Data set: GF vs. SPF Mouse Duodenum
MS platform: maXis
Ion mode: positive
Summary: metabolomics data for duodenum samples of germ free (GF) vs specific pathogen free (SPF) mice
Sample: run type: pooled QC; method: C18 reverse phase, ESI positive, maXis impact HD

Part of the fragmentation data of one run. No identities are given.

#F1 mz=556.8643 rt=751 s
> 20 %: [54.0606; 89.0594; 135.0120; 158.9670; 215.1589; 216.9221; 217.0818; 218.9176; 256.9659; 260.9131; 260.9507; 282.2815; 286.9822; 292.9338; 294.9378; 301.2079; 314.8834; 325.3142; 361.7584; 489.2576; 530.8567; 554.3522]

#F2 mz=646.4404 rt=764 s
> 20 %: [87.0432; 116.0824; 157.1006; 158.9656; 175.1333; 203.1270; 216.9231; 226.9528; 229.1391; 247.8211; 261.1656; 298.9462; 350.9895; 354.9744; 371.2462; 385.7363; 487.3235; 539.9235; 579.9751; 626.3996; 643.4902; 644.4688]

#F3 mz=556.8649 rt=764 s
> 20 %: [136.0490; 149.0250; 158.0239; 158.9642; 162.0448; 206.1382; 216.9212; 217.0998; 226.9557; 259.9096; 298.9840; 336.9374; 345.0045; 353.8368; 356.0276; 462.0784; 470.9400; 520.1176; 553.3529; 553.8974; 554.3479; 554.8334]

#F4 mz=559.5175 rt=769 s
> 20 %: [226.9542; 515.3195; 559.5172]
5–20 %: [120.9928; 128.9428; 158.9663; 195.1023; 208.9074; 216.9212; 226.1223; 284.8228; 284.9704; 330.8346; 359.0158; 421.2208; 424.3394; 434.5263; 503.0020; 505.0281; 513.4794; 557.4963; 557.8156]

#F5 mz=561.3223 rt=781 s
> 20 %: [559.3770; 559.5142; 561.3242]
5–20 %: [106.9627; 150.9769; 158.9651; 162.0518; 188.9479; 226.9463; 244.8469; 252.8763; 263.8298; 286.8246; 294.9441; 316.9710; 342.8944; 457.2719; 472.3110; 494.9452; 515.2039; 515.3276; 515.3799]

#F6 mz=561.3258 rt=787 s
> 20 %: [158.9640; 559.3799; 559.5126; 561.3298]
5–20 %: [90.9812; 152.0831; 163.0098; 184.9203; 197.1143; 220.9678; 226.9493; 228.9850; 257.0071; 270.8602; 283.0466; 354.9846; 457.2611; 457.3121; 489.3848; 515.3328; 516.3286; 559.5992]

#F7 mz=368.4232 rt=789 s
> 20 %: [324.3222; 368.4241]
5–20 %: [123.1225]
≤ 5 %: [108.0881; 109.0886; 117.8922; 149.1335; 169.7916; 175.0352; 183.1833; 184.8822; 213.1136; 215.1817; 262.1952; 281.7734; 288.0983; 306.2338; 325.3281; 338.3085; 349.3178; 349.8604; 362.8434]

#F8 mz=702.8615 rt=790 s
> 20 %: [158.9622; 226.9504; 362.9246]
5–20 %: [117.0949; 157.1060; 191.1511; 204.9660; 206.9143; 215.1496; 238.9111; 248.2426; 254.8728; 282.9893; 294.9448; 421.9126; 430.9077; 432.9180; 467.8586; 588.3947; 646.9202; 672.6434; 699.4720]

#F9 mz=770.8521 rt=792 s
> 20 %: [226.9530; 294.9396; 362.9254; 430.9175]
5–20 %: [90.9775; 145.1053; 158.9656; 226.8608; 227.9513; 306.8980; 363.9284; 385.2717; 400.9214; 406.9100; 498.8350; 498.9006; 548.1390; 625.5329; 626.5305; 632.4940; 702.8646; 770.8467]

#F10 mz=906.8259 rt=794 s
> 20 %: [226.9511; 294.9398; 362.9274; 430.9117; 498.9007]
5–20 %: [131.8708; 140.9402; 174.9358; 231.0565; 242.9259; 244.8444; 252.8814; 270.0172; 313.1471; 336.9362; 464.8380; 470.8186; 486.8690; 502.9611; 566.8904; 830.8244; 866.9449]
